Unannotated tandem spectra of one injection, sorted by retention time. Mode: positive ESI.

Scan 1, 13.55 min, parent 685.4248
120.964 <773>
125.096 <568>
137.054 <562>
172.042 <671>
194.022 <1936>
198.038 <837>
202.091 <703>
233.032 <530>
249.047 <505>
275.113 <607>
297.083 <556>
329.073 <2512>
331.085 <671>
342.277 <601>
346.102 <518>
351.060 <620>
361.201 <760>
362.033 <568>
368.046 <575>
369.225 <562>
373.037 <665>
376.142 <581>
380.109 <671>
380.172 <505>
381.175 <556>
382.151 <696>
404.208 <530>
415.246 <537>
499.251 <537>
549.502 <524>
552.333 <920>
592.304 <613>
654.470 <537>
665.456 <716>
682.272 <556>
685.434 <9999>

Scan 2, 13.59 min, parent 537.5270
99.098 <436>
148.089 <512>
151.147 <503>
165.086 <374>
179.071 <460>
189.020 <512>
194.020 <1498>
196.152 <384>
206.103 <374>
240.123 <360>
263.045 <896>
264.138 <327>
281.294 <2224>
281.800 <389>
282.080 <355>
282.279 <9999>
283.280 <1404>
284.287 <678>
287.040 <773>
297.123 <318>
299.304 <2318>
300.055 <337>
300.313 <621>
333.094 <355>
351.065 <318>
363.188 <436>
461.277 <630>
488.371 <318>
534.355 <455>
537.532 <441>

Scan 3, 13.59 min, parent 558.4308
97.027 <1535>
109.103 <1843>
114.051 <1306>
125.129 <1106>
132.060 <1950>
142.021 <1689>
155.011 <1091>
163.151 <1904>
170.062 <1428>
173.091 <1274>
179.095 <1167>
191.186 <1229>
194.025 <3872>
196.015 <1321>
198.038 <1843>
209.190 <2719>
210.206 <1091>
214.043 <1152>
217.147 <1121>
226.222 <1474>
229.081 <1121>
231.141 <1244>
241.066 <1167>
280.227 <1183>
299.237 <1106>
322.238 <9999>
323.240 <2888>
329.082 <2566>
333.059 <2566>
336.188 <1106>
340.255 <5361>
341.246 <2549>
351.018 <1383>
351.058 <3547>
358.260 <2656>
407.221 <1505>

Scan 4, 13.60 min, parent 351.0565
104.005 <327>
104.048 <296>
111.085 <362>
126.051 <355>
150.055 <830>
159.016 <554>
164.101 <365>
181.082 <293>
183.019 <276>
194.023 <9999>
194.079 <424>
195.022 <458>
196.019 <434>
198.014 <279>
201.025 <2184>
202.008 <427>
202.040 <341>
219.045 <496>
219.082 <313>
220.021 <1119>
230.021 <668>
235.096 <276>
245.116 <303>
246.020 <465>
263.049 <541>
266.722 <331>
271.083 <310>
272.044 <293>
289.061 <455>
292.022 <444>
293.166 <286>
305.031 <317>
306.134 <355>
306.186 <851>
307.063 <282>
333.051 <672>

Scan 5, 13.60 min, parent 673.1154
107.085 <872>
117.082 <815>
121.064 <970>
123.049 <872>
123.114 <1337>
154.070 <701>
175.141 <701>
194.026 <831>
198.045 <2077>
209.996 <6332>
211.991 <2405>
214.997 <701>
235.139 <749>
243.054 <799>
261.072 <717>
280.995 <897>
283.106 <1157>
320.024 <872>
324.088 <839>
327.004 <1027>
329.073 <2885>
333.062 <782>
334.025 <937>
337.046 <856>
351.062 <1011>
365.128 <1019>
367.034 <9999>
368.046 <2208>
368.137 <831>
369.026 <2544>
371.166 <937>
373.049 <766>
511.387 <725>
515.256 <734>
620.260 <734>
671.214 <725>

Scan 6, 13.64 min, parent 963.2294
194.022 <1498>
329.076 <408>
333.044 <656>
351.059 <9999>
352.063 <1382>
353.058 <317>
657.148 <542>

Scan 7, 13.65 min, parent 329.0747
103.858 <213>
127.022 <317>
133.087 <314>
149.065 <213>
153.048 <222>
154.045 <255>
156.027 <1351>
172.041 <2043>
173.040 <711>
180.025 <1084>
183.067 <231>
196.041 <347>
197.093 <210>
198.036 <9999>
198.826 <213>
199.038 <400>
199.099 <305>
216.049 <347>
223.060 <258>
224.023 <249>
226.109 <228>
239.064 <308>
241.057 <895>
242.030 <207>
254.108 <213>
268.165 <213>
270.034 <536>
282.323 <278>
283.172 <201>
284.142 <364>
287.067 <3239>
288.072 <489>
327.063 <320>
329.076 <4641>

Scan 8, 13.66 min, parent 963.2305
194.020 <1600>
329.075 <433>
333.050 <207>
351.059 <9999>
352.062 <1176>
353.057 <442>
373.039 <247>
657.155 <215>

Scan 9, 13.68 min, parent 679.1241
115.084 <238>
149.138 <263>
165.055 <271>
173.076 <550>
194.020 <859>
198.042 <436>
204.010 <246>
212.020 <263>
214.069 <260>
241.116 <236>
258.020 <238>
274.008 <539>
311.982 <252>
328.116 <287>
329.076 <1622>
330.304 <355>
351.064 <488>
355.028 <1159>
363.174 <246>
373.042 <9999>
374.048 <893>
374.155 <322>
375.040 <991>
377.091 <468>
417.189 <274>
439.212 <257>
495.264 <1484>
496.272 <349>
551.328 <707>
552.323 <550>
589.517 <246>
607.393 <648>
608.396 <442>
635.274 <759>
663.452 <482>
664.466 <249>

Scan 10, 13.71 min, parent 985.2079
318.949 <202>
329.075 <549>
330.078 <311>
351.067 <629>
367.038 <465>
369.027 <471>
370.026 <273>
373.041 <9999>
373.180 <233>
374.049 <1827>
375.045 <334>
385.028 <215>
454.138 <210>
677.151 <202>
677.233 <204>
679.130 <2741>
680.142 <561>
681.138 <496>
681.316 <273>
723.064 <311>
723.121 <233>

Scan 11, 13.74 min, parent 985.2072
329.075 <1334>
330.084 <596>
345.053 <228>
351.055 <373>
355.040 <315>
367.036 <862>
368.026 <296>
369.034 <499>
373.040 <9999>
373.104 <244>
374.047 <1586>
375.040 <651>
377.088 <237>
379.138 <218>
389.012 <221>
679.126 <2430>
680.138 <377>
681.115 <411>
723.101 <278>

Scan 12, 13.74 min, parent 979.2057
125.057 <406>
132.040 <275>
172.030 <344>
194.021 <442>
209.995 <2267>
211.993 <354>
254.109 <249>
260.995 <249>
320.055 <249>
321.050 <495>
329.067 <858>
330.085 <291>
331.071 <275>
347.037 <239>
349.025 <455>
351.057 <1267>
361.146 <239>
363.016 <249>
366.970 <305>
367.032 <9999>
368.034 <1241>
369.028 <1595>
370.194 <239>
373.047 <1006>
376.045 <341>
670.243 <259>
670.282 <242>
671.230 <423>
673.233 <308>
673.310 <301>
674.127 <259>
674.219 <377>
679.152 <324>
701.127 <305>
702.125 <377>
731.441 <262>

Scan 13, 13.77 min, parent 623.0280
125.996 <757>
147.085 <545>
152.873 <502>
168.003 <487>
217.092 <463>
233.001 <463>
243.945 <468>
271.930 <588>
274.925 <975>
283.135 <492>
287.951 <555>
290.924 <516>
291.939 <584>
311.949 <555>
317.117 <733>
329.077 <2021>
349.976 <608>
351.073 <598>
351.958 <902>
352.953 <482>
353.951 <593>
371.974 <656>
375.036 <458>
393.978 <1838>
413.973 <820>
415.969 <840>
455.983 <1138>
456.005 <1134>
475.990 <2509>
476.992 <492>
477.987 <1959>
495.999 <565>
540.003 <7265>
541.011 <863>
558.018 <2600>
623.031 <9999>

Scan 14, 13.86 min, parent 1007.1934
194.025 <949>
225.999 <361>
233.962 <356>
237.103 <370>
274.899 <534>
287.997 <315>
307.072 <434>
329.072 <1798>
333.079 <383>
335.196 <415>
338.163 <347>
351.062 <4079>
354.056 <342>
370.059 <488>
373.044 <1286>
383.138 <411>
389.014 <1127>
391.006 <1593>
393.007 <484>
460.059 <329>
472.222 <306>
544.078 <2929>
545.093 <707>
546.097 <388>
585.324 <306>
656.354 <447>
699.086 <379>
701.109 <9999>
701.331 <333>
702.109 <3098>
703.107 <1328>
705.331 <310>
723.083 <452>
753.037 <352>
763.053 <324>

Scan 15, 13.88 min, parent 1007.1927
180.029 <496>
194.021 <1476>
312.009 <525>
319.026 <325>
329.072 <587>
330.080 <883>
333.051 <539>
345.051 <506>
349.044 <392>
351.061 <4311>
352.073 <539>
353.045 <439>
367.034 <468>
373.045 <2364>
389.017 <439>
391.007 <1251>
391.153 <330>
392.995 <1576>
393.079 <535>
454.061 <330>
543.754 <401>
544.071 <2756>
545.039 <406>
545.074 <749>
546.047 <339>
613.079 <339>
661.324 <373>
697.098 <382>
698.267 <511>
699.202 <344>
701.111 <9999>
702.112 <3530>
703.108 <1175>
704.102 <358>
723.111 <473>
1004.177 <344>

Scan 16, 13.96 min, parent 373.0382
104.005 <931>
109.062 <572>
117.988 <1237>
171.078 <572>
176.995 <809>
187.965 <601>
190.021 <746>
192.042 <2145>
194.021 <919>
204.008 <1769>
220.000 <665>
223.001 <607>
230.014 <671>
231.999 <798>
234.023 <1670>
239.013 <566>
241.025 <705>
248.026 <798>
248.091 <561>
254.000 <520>
255.084 <497>
258.012 <1231>
262.047 <584>
270.021 <520>
274.010 <3689>
275.022 <1445>
276.028 <1069>
287.050 <532>
288.021 <1312>
295.997 <1110>
311.042 <3174>
314.006 <1034>
329.050 <815>
347.069 <705>
355.032 <4289>
373.043 <9999>

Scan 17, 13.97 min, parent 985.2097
329.078 <1059>
351.063 <278>
373.041 <9999>
374.046 <1329>
375.041 <636>
679.131 <1976>
680.137 <471>
681.131 <449>
723.102 <423>

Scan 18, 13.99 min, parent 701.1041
105.052 <247>
193.972 <223>
194.022 <9345>
195.023 <1489>
196.025 <450>
202.014 <225>
219.997 <299>
241.058 <467>
248.001 <278>
249.139 <225>
263.043 <273>
290.060 <323>
291.040 <297>
299.067 <244>
307.186 <230>
333.047 <2820>
334.045 <515>
335.057 <290>
349.048 <488>
351.061 <8808>
352.063 <1087>
353.052 <823>
355.029 <960>
355.942 <225>
367.034 <421>
373.041 <9999>
374.041 <1295>
375.037 <663>
395.020 <488>
413.031 <354>
414.040 <249>
526.058 <302>
544.069 <5283>
545.071 <874>
546.073 <570>
548.211 <230>

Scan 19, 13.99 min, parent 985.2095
329.079 <1238>
351.058 <341>
373.042 <9999>
374.045 <1698>
375.042 <512>
679.130 <2690>
680.135 <523>
681.131 <344>
723.091 <561>

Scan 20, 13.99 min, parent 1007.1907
194.022 <862>
329.079 <1651>
330.085 <216>
333.051 <282>
334.059 <324>
351.060 <3891>
352.064 <287>
373.041 <3203>
374.041 <685>
396.110 <217>
544.072 <4643>
545.071 <1304>
697.103 <226>
701.112 <9999>
701.335 <207>
702.112 <4262>
703.113 <1080>
704.117 <237>
723.091 <436>
724.089 <311>

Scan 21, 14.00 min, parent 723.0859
101.076 <290>
123.050 <283>
180.032 <255>
184.981 <239>
194.021 <1024>
198.039 <326>
243.267 <260>
276.016 <395>
288.030 <285>
314.098 <260>
325.154 <288>
329.073 <453>
345.314 <295>
347.061 <392>
351.068 <851>
355.026 <784>
356.026 <260>
373.040 <9999>
374.040 <1284>
375.034 <1266>
392.019 <293>
392.290 <306>
395.016 <392>
413.031 <532>
532.007 <250>
535.041 <267>
568.376 <265>
584.072 <502>
624.056 <252>
664.054 <782>
665.061 <341>
689.183 <245>
705.100 <433>
721.336 <369>
721.485 <331>
723.092 <8603>

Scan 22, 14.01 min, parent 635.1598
172.039 <1081>
180.026 <1222>
198.038 <2355>
287.069 <415>
329.077 <9999>
330.079 <1272>
331.075 <384>
373.041 <481>

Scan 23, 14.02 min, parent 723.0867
117.085 <211>
184.979 <229>
194.020 <850>
226.006 <225>
274.013 <268>
311.032 <432>
314.005 <430>
329.075 <566>
333.049 <357>
351.053 <268>
355.027 <906>
357.031 <260>
373.042 <9999>
374.047 <1042>
375.043 <805>
376.038 <274>
383.139 <211>
413.032 <1048>
413.236 <211>
435.018 <249>
535.051 <235>
549.498 <207>
646.045 <507>
662.450 <221>
664.054 <535>
679.092 <448>
705.101 <229>
707.073 <247>
720.470 <229>
721.325 <247>
723.091 <9193>

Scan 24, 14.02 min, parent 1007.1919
194.021 <1018>
329.076 <1083>
330.077 <244>
331.074 <243>
333.049 <410>
351.057 <3203>
352.059 <263>
373.041 <1593>
375.042 <286>
544.072 <2732>
545.086 <721>
546.077 <371>
679.130 <269>
683.105 <388>
701.110 <9999>
702.115 <2937>
703.109 <1542>
723.097 <1070>
724.104 <216>
725.097 <252>

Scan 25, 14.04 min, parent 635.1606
172.040 <1495>
180.027 <1418>
198.037 <2149>
287.066 <363>
329.078 <9999>
330.081 <1150>
331.072 <379>
373.044 <1072>

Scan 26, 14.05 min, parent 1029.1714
329.075 <533>
351.053 <356>
373.045 <1138>
723.097 <9999>
723.192 <223>
724.100 <2070>
725.099 <1181>
726.099 <263>

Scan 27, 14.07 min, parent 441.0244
107.090 <223>
109.078 <265>
113.103 <255>
150.056 <220>
174.022 <265>
179.963 <230>
184.976 <345>
192.047 <304>
194.022 <897>
197.080 <206>
204.008 <417>
205.008 <252>
218.022 <292>
232.003 <218>
249.014 <331>
257.052 <213>
258.016 <375>
258.060 <238>
274.013 <1567>
276.028 <556>
277.025 <262>
284.016 <348>
288.028 <365>
294.978 <252>
308.683 <247>
311.050 <534>
311.162 <203>
314.009 <490>
316.121 <257>
317.014 <213>
351.085 <240>
355.026 <1360>
371.165 <321>
373.042 <9999>
374.049 <262>
422.092 <223>

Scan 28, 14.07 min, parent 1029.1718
329.078 <391>
351.057 <466>
373.043 <1086>
418.106 <291>
701.109 <263>
703.117 <227>
723.096 <9999>
723.194 <236>
724.096 <3315>
725.098 <1466>
726.100 <294>
781.059 <259>

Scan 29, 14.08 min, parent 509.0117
184.978 <384>
188.034 <220>
194.021 <654>
204.003 <201>
219.998 <316>
223.089 <201>
230.015 <321>
242.096 <211>
249.978 <261>
251.138 <244>
274.007 <424>
276.020 <515>
290.027 <228>
290.053 <268>
311.036 <616>
311.315 <242>
313.031 <201>
314.004 <419>
329.052 <611>
331.030 <280>
333.052 <431>
347.033 <225>
347.075 <235>
355.032 <1634>
372.722 <211>
373.042 <9999>
374.040 <1467>
375.034 <244>
381.985 <201>
410.078 <223>
413.051 <388>
458.323 <201>
493.000 <209>
506.469 <218>
507.211 <319>
507.336 <201>

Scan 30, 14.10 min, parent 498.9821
107.051 <308>
129.094 <251>
149.133 <319>
158.964 <627>
165.058 <243>
175.035 <240>
194.018 <814>
195.078 <257>
204.003 <396>
223.007 <249>
226.954 <379>
240.156 <251>
247.990 <698>
251.212 <240>
263.964 <260>
274.010 <731>
276.026 <367>
288.016 <284>
301.214 <266>
311.044 <760>
312.052 <257>
314.011 <589>
315.983 <269>
329.052 <269>
353.071 <263>
355.029 <1822>
371.172 <296>
373.001 <408>
373.043 <9999>
374.043 <1269>
375.036 <467>
413.032 <432>
430.991 <926>
433.009 <343>
481.237 <237>
496.180 <243>

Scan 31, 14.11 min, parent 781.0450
184.973 <435>
194.019 <701>
195.011 <411>
222.035 <380>
247.997 <740>
280.098 <403>
316.988 <435>
351.063 <783>
355.035 <372>
373.042 <9999>
374.045 <1077>
375.033 <607>
395.042 <438>
413.039 <1018>
431.000 <403>
441.024 <2514>
442.032 <756>
472.237 <454>
479.143 <372>
488.986 <466>
509.019 <485>
535.035 <873>
576.075 <509>
577.002 <470>
585.019 <509>
598.056 <431>
609.124 <388>
705.092 <599>
723.091 <9184>
724.097 <2795>
725.105 <994>
726.095 <442>
745.072 <540>
778.556 <419>
779.522 <392>
781.054 <450>

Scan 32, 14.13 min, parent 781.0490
115.078 <389>
175.037 <811>
194.018 <429>
208.894 <360>
218.915 <487>
226.949 <575>
271.045 <364>
349.045 <367>
351.058 <535>
352.066 <393>
355.032 <826>
373.038 <9999>
374.040 <1677>
375.046 <1066>
380.987 <480>
415.022 <367>
431.004 <884>
441.027 <3498>
442.037 <549>
509.017 <1560>
510.025 <589>
530.985 <396>
532.985 <364>
535.033 <382>
577.003 <597>
598.049 <648>
646.040 <429>
664.050 <571>
666.988 <367>
723.091 <9779>
724.090 <2946>
725.093 <2109>
726.116 <411>
777.566 <727>
778.545 <560>
781.058 <673>

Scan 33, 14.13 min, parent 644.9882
161.015 <226>
194.199 <204>
247.992 <1338>
306.977 <222>
355.033 <631>
373.042 <9999>
374.042 <1062>
375.033 <401>
413.036 <605>
441.029 <2462>
442.029 <283>
509.017 <303>
577.023 <216>
601.282 <204>

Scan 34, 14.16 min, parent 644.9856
247.991 <487>
329.052 <226>
355.028 <673>
356.025 <214>
371.165 <275>
373.042 <9999>
374.044 <1188>
375.041 <482>
413.036 <268>
441.032 <2488>
442.046 <459>
443.024 <222>
612.428 <249>

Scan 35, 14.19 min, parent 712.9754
164.009 <816>
175.037 <240>
241.057 <247>
251.030 <279>
310.177 <276>
311.000 <205>
351.054 <216>
355.032 <319>
371.163 <205>
373.042 <9999>
374.050 <997>
375.038 <289>
395.027 <203>
441.028 <5639>
442.031 <1243>
443.026 <393>
481.031 <387>
509.015 <964>
535.045 <208>
549.503 <272>
571.466 <268>
669.440 <323>

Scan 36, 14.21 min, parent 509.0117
192.041 <259>
194.023 <349>
204.006 <261>
274.013 <630>
276.022 <374>
288.031 <210>
311.042 <391>
314.002 <507>
355.030 <1171>
373.041 <9999>
374.045 <1909>
375.037 <612>

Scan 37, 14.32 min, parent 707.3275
95.086 <751>
138.055 <7348>
144.064 <1576>
168.065 <6596>
168.102 <892>
178.086 <976>
186.078 <4267>
209.130 <947>
229.155 <9999>
230.157 <2123>
237.115 <1061>
263.139 <930>
276.108 <5732>
277.111 <1125>
292.200 <2751>
307.163 <3786>
308.170 <1087>
309.179 <3847>
312.199 <781>
329.080 <1236>
337.174 <3601>
338.206 <1706>
339.185 <857>
354.203 <1758>
373.045 <1936>
378.202 <4008>
379.195 <875>
380.215 <1958>
396.212 <4458>
397.213 <951>
414.213 <828>
549.493 <1015>
563.502 <6152>
564.505 <5942>
565.485 <1694>
689.328 <1104>

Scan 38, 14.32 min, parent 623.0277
245.933 <621>
246.917 <408>
268.982 <384>
289.953 <391>
329.077 <417>
329.955 <499>
331.959 <630>
333.951 <514>
351.964 <554>
353.956 <616>
371.953 <380>
393.969 <1515>
413.971 <1657>
415.970 <846>
455.988 <1442>
457.985 <1144>
475.996 <1447>
477.989 <3985>
540.005 <8455>
541.012 <808>
558.019 <2649>
559.020 <420>
623.033 <9999>

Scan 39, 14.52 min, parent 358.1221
100.074 <662>
118.965 <908>
131.967 <685>
152.060 <709>
165.087 <1067>
166.091 <1075>
167.122 <725>
177.951 <932>
181.047 <741>
184.058 <924>
200.014 <900>
209.789 <805>
210.124 <916>
211.093 <7236>
211.142 <837>
212.102 <9999>
213.112 <1545>
214.994 <701>
220.083 <796>
240.091 <781>
243.941 <645>
247.120 <1339>
251.964 <709>
252.025 <677>
256.948 <837>
264.988 <701>
266.987 <654>
282.096 <788>
289.998 <781>
293.106 <1092>
311.141 <788>
311.171 <765>
315.943 <701>
355.134 <1267>
355.349 <669>
358.125 <1155>

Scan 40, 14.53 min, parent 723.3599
106.068 <1169>
123.058 <1017>
138.054 <1327>
164.109 <1717>
168.071 <1487>
186.074 <3210>
187.076 <1407>
193.111 <898>
193.131 <2297>
209.165 <1105>
235.146 <2138>
238.153 <1367>
245.187 <2472>
263.139 <3506>
276.109 <4951>
303.129 <1288>
306.218 <6430>
307.213 <1033>
323.198 <9999>
324.190 <994>
334.207 <978>
352.225 <5126>
353.210 <3076>
376.232 <1828>
377.236 <1200>
392.083 <922>
394.233 <4992>
395.241 <2019>
407.906 <906>
412.249 <914>
434.343 <986>
467.008 <922>
558.268 <970>
578.515 <1089>
602.024 <1113>
622.902 <962>

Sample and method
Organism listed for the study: Colostethus panamansis
Instrument: maXis
Sample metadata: extract: ethyl acetate; setting: ventral skin; medium: R2A broth
Project: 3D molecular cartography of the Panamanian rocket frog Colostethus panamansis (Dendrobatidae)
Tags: Colostethus panamansis, 3D molecular cartography, skin-associated bacteria
Repository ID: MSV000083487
